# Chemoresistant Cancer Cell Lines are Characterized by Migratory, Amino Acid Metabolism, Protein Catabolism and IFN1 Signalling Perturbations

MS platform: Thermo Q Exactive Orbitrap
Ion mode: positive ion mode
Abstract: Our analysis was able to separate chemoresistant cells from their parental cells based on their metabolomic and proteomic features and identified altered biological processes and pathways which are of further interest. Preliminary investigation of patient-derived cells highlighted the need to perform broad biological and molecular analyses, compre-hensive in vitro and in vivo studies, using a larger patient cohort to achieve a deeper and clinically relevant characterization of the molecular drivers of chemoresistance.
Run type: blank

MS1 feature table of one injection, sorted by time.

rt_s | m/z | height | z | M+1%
402 | 144.1044 | 5.2e5 | - | -
402 | 456.3520 | 4.9e5 | - | -
404 | 131.1179 | 5.4e5 | - | -
404 | 88.0757 | 4.6e5 | - | -
405 | 233.9392 | 1.1e6 | - | -
405 | 124.1122 | 4.6e5 | - | -
407 | 142.1227 | 1.1e6 | - | -
407 | 421.0548 | 7.6e5 | - | -
407 | 153.0908 | 7.0e5 | - | -
407 | 210.1105 | 6.0e5 | - | -
407 | 419.0566 | 5.6e5 | - | -
407 | 287.8146 | 4.5e5 | - | -
408 | 114.0915 | 5.7e5 | - | -
408 | 168.9459 | 4.7e5 | - | -
408 | 128.0708 | 4.6e5 | - | -
409 | 279.1591 | 7.1e5 | - | -
409 | 277.2293 | 5.7e5 | - | -
409 | 119.0896 | 4.8e5 | - | -
409 | 511.6772 | 4.4e5 | - | -
410 | 113.0709 | 5.3e5 | - | -
411 | 332.1219 | 6.4e5 | - | -
412 | 391.2839 | 7.7e5 | - | -
413 | 229.1814 | 8.9e5 | - | -
414 | 171.1490 | 5.7e5 | - | -
414 | 277.1989 | 4.4e5 | - | -
414 | 329.8457 | 4.1e5 | - | -
415 | 702.4961 | 8.0e5 | - | -
415 | 193.0947 | 4.4e5 | - | -
417 | 336.1803 | 4.0e5 | - | -
418 | 340.2173 | 5.2e5 | - | -
418 | 232.1906 | 6.9e5 | - | -
418 | 326.8229 | 4.3e5 | - | -
418 | 119.0896 | 4.2e5 | - | -
419 | 418.7769 | 5.2e5 | - | -
420 | 147.0036 | 1.0e6 | - | -
420 | 233.9390 | 8.9e5 | - | -
420 | 262.9239 | 7.4e5 | - | -
420 | 147.0283 | 7.4e5 | - | -
420 | 150.1124 | 6.9e5 | - | -
420 | 133.9598 | 6.1e5 | - | -
